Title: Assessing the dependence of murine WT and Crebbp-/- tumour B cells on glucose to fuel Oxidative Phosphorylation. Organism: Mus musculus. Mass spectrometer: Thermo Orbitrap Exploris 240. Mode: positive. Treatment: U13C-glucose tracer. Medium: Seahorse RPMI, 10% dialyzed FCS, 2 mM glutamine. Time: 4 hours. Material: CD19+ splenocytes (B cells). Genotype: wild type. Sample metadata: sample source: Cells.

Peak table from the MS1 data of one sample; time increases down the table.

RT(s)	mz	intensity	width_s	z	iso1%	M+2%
97	291.640	2.8e5	13	2	22	-
97	246.134	2.3e5	13	-	-	-
97	330.155	1.9e5	6	-	-	-
97	615.262	1.8e5	6	-	-	-
97	300.645	1.7e5	14	-	-	-
97	421.201	1.6e5	12	-	-	-
97	326.160	1.3e5	6	-	-	-
97	142.086	1.2e5	14	-	-	-
97	168.123	1.1e5	9	-	-	-
97	521.217	1.1e5	10	-	-	-
97	480.316	1.1e5	12	-	-	-
97	229.061	1.1e5	17	-	-	-
97	126.091	1.1e5	9	-	-	-
97	158.081	9.9e4	13	-	-	-
97	128.071	8.0e4	16	-	-	-
97	271.165	7.4e4	28	-	-	-
98	246.170	2.7e5	7	-	-	-
98	187.108	1.7e5	17	-	-	-
98	154.086	1.7e5	8	-	-	-
98	227.139	1.1e5	15	-	-	-
98	245.150	1.1e5	14	-	-	-
98	223.144	1.1e5	29	-	-	-
98	610.265	1.0e5	7	-	-	-
98	384.213	1.0e5	10	-	-	-
98	550.358	8.1e4	6	-	-	-
98	600.284	8.1e4	15	-	-	-
99	212.090	8.5e5	15	-	-	-
99	90.091	5.5e5	51	-	-	-
99	353.266	3.7e5	8	-	-	-
99	381.298	3.7e5	11	1	24	-
99	518.275	3.4e5	11	1	32	-
99	160.097	2.2e5	22	-	-	-
99	120.066	1.9e5	21	-	-	-
99	212.109	1.9e5	7	-	-	-
99	212.083	1.9e5	15	-	-	-
99	383.204	1.2e5	13	-	-	-
99	242.100	1.1e5	8	-	-	-
99	157.097	8.1e4	16	-	-	-
99	739.606	7.1e4	5	-	-	-
100	212.102	8.4e5	18	-	-	-
100	213.123	3.5e5	18	-	-	-
100	151.097	2.7e5	12	-	-	-
100	315.301	1.1e5	23	-	-	-
100	317.171	1.0e5	14	-	-	-
100	719.579	8.7e4	12	-	-	-
100	129.066	8.2e4	6	-	-	-
100	166.086	7.9e4	18	-	-	-
100	868.344	7.9e4	14	-	-	-
100	146.980	7.6e4	24	-	-	-
100	406.189	7.2e4	14	-	-	-
100	268.154	6.8e4	8	-	-	-
101	216.066	3.7e5	18	-	-	-
101	231.134	2.8e5	16	-	-	-
101	658.248	1.5e5	13	-	-	-
101	113.090	1.2e5	24	-	-	-
101	154.044	9.4e4	9	-	-	-
101	386.378	5.5e4	6	-	-	-
101	192.138	8.8e5	19	-	-	-
101	382.201	6.9e5	15	-	-	-
101	186.113	4.6e5	18	-	-	-
101	193.095	3.2e5	14	-	-	-
101	171.116	3.1e5	6	-	-	-
101	550.709	2.9e5	16	2	41	-
101	210.112	2.2e5	17	-	-	-
101	276.181	2.0e5	7	-	-	-
101	168.069	1.8e5	18	-	-	-
101	196.080	1.4e5	15	-	-	-
101	113.071	1.4e5	21	-	-	-
101	98.071	9.0e4	7	-	-	-
101	139.018	8.2e4	20	-	-	-
101	582.273	6.4e4	17	-	-	-
102	232.154	5.8e5	7	1	14	-
102	235.077	1.2e5	18	-	-	-
102	447.692	1.1e5	15	-	-	-
102	176.092	8.2e4	20	-	-	-
102	442.657	7.0e4	18	-	-	-
102	203.085	5.7e4	23	-	-	-
102	548.202	4.3e4	8	-	-	-
102	82.956	4.3e4	8	-	-	-
103	102.055	1.2e5	30	-	-	-
103	564.355	1.1e5	18	-	-	-
103	469.705	8.0e4	5	-	-	-
103	168.102	6.4e4	7	-	-	-
104	339.621	5.0e5	24	2	24	-
104	212.106	2.6e5	12	-	-	-
104	195.088	2.5e5	19	-	-	-
104	867.341	2.0e5	14	-	-	-
104	212.051	1.6e5	14	-	-	-
104	212.137	1.6e5	14	-	-	-
104	401.195	1.3e5	9	-	-	-
104	188.092	1.1e5	34	-	-	-
104	212.076	1.0e5	12	-	-	-
104	336.612	9.5e4	13	-	-	-
104	212.116	9.2e4	11	-	-	-
104	634.271	7.6e4	8	-	-	-
105	86.060	4.7e5	26	-	-	-
105	427.154	1.9e5	14	-	-	-
105	214.102	1.7e5	20	-	-	-
105	592.386	1.6e5	17	-	-	-
105	299.160	1.2e5	19	-	-	-
105	220.133	1.2e5	24	-	-	-
105	467.147	1.2e5	25	-	-	-
105	323.175	1.1e5	13	-	-	-
105	166.975	1.1e5	15	-	-	-
105	405.173	1.0e5	13	-	-	-
105	123.040	8.6e4	23	-	-	-
105	109.076	8.1e4	20	-	-	-
105	551.708	7.5e4	11	2	73	-
105	223.116	6.7e4	18	-	-	-
105	72.917	5.5e4	8	-	-	-
105	212.071	5.4e4	10	-	-	-
105	251.201	5.0e4	7	-	-	-
106	445.667	1.9e5	15	-	-	-
106	152.047	1.4e5	18	-	-	-
106	234.085	1.0e5	12	-	-	-
106	656.755	9.7e4	14	-	-	-
106	234.071	9.0e4	14	-	-	-
106	237.196	6.2e4	19	-	-	-
106	194.102	5.8e4	31	-	-	-
107	186.124	7.3e5	9	-	-	-
107	461.139	2.8e5	14	-	-	-
107	212.139	1.6e5	7	-	-	-
107	396.216	1.5e5	11	-	-	-
107	136.062	6.3e4	52	-	-	-
107	296.052	6.0e4	30	-	-	-
107	206.103	5.4e4	17	-	-	-
107	212.121	5.2e4	6	-	-	-
107	612.858	4.8e4	8	-	-	-
107	128.954	4.3e4	8	-	-	-
107	80.037	4.2e4	6	-	-	-
108	212.079	1.6e5	15	-	-	-
108	144.982	1.5e5	22	-	-	-
108	212.034	1.2e5	36	-	-	-
108	105.068	6.0e4	8	-	-	-
108	148.095	4.1e4	5	-	-	-
109	156.081	1.4e5	21	-	-	-
109	291.069	1.3e5	17	-	-	-
109	212.111	1.2e5	17	-	-	-
109	97.991	9.0e4	21	-	-	-
109	290.035	8.1e4	11	-	-	-
110	275.091	9.4e4	18	-	-	-
110	250.144	4.9e4	8	-	-	-
110	162.076	4.6e4	49	-	-	-
110	72.081	4.4e4	15	-	-	-
111	340.619	6.7e4	21	-	-	-
111	274.057	5.3e4	7	-	-	-
111	114.055	4.0e4	7	-	-	-
112	218.139	2.0e5	18	-	-	-
112	405.191	5.4e4	8	-	-	-
112	613.866	4.8e4	7	2	112	-
112	84.081	4.3e4	11	-	-	-
112	106.086	4.2e4	8	-	-	-
113	371.316	2.6e5	55	1	27	-
113	388.342	1.0e5	59	-	-	-
113	128.082	1.0e5	26	-	-	-
113	772.622	7.8e4	21	-	-	-
113	812.544	6.1e4	51	-	-	-
113	392.288	6.0e4	46	-	-	-
113	830.568	5.2e4	6	-	-	-
113	97.040	4.9e4	50	-	-	-
113	274.274	4.3e4	8	-	-	-
113	253.216	4.3e4	5	-	-	-
113	730.538	3.8e4	9	-	-	-
113	186.132	1.6e5	37	-	-	-
113	198.052	1.3e5	23	-	-	-
113	304.212	4.6e4	8	-	-	-
113	196.112	4.5e4	12	-	-	-
113	771.610	4.5e4	9	-	-	-
114	212.103	3.5e5	22	-	-	-
114	518.322	2.1e5	6	-	-	-
114	372.311	1.9e5	6	-	-	-
114	110.060	1.0e5	30	-	-	-
114	482.361	5.4e4	4	-	-	-
114	790.537	5.4e4	9	-	-	-
114	302.305	5.3e4	18	-	-	-
114	390.322	5.1e4	13	-	-	-
114	621.311	4.9e4	8	-	-	-
114	329.280	4.6e4	13	-	-	-
114	232.118	4.0e4	19	-	-	-
115	546.353	1.7e5	5	-	-	-
115	344.280	7.3e4	6	-	-	-
115	766.538	7.1e4	9	-	-	-
115	261.088	6.0e4	19	-	-	-
115	736.576	5.2e4	11	-	-	-
115	307.653	5.1e4	7	-	-	-
115	261.121	5.0e4	19	-	-	-
115	212.080	4.8e4	16	-	-	-
115	735.460	4.0e4	5	-	-	-
116	239.106	1.9e5	26	-	-	-
117	234.085	5.1e4	18	-	-	-
117	789.547	4.0e4	31	-	-	-
118	181.026	2.7e5	23	-	-	-
118	256.059	1.2e5	36	-	-	-
118	812.653	1.1e5	31	1	72	-
118	388.197	4.0e4	17	-	-	-
119	85.076	9.1e5	6	-	-	-
119	103.087	7.8e5	4	-	-	-
119	74.060	5.2e5	4	-	-	-
119	326.378	4.3e5	20	1	26	-
119	98.071	3.1e5	4	-	-	-
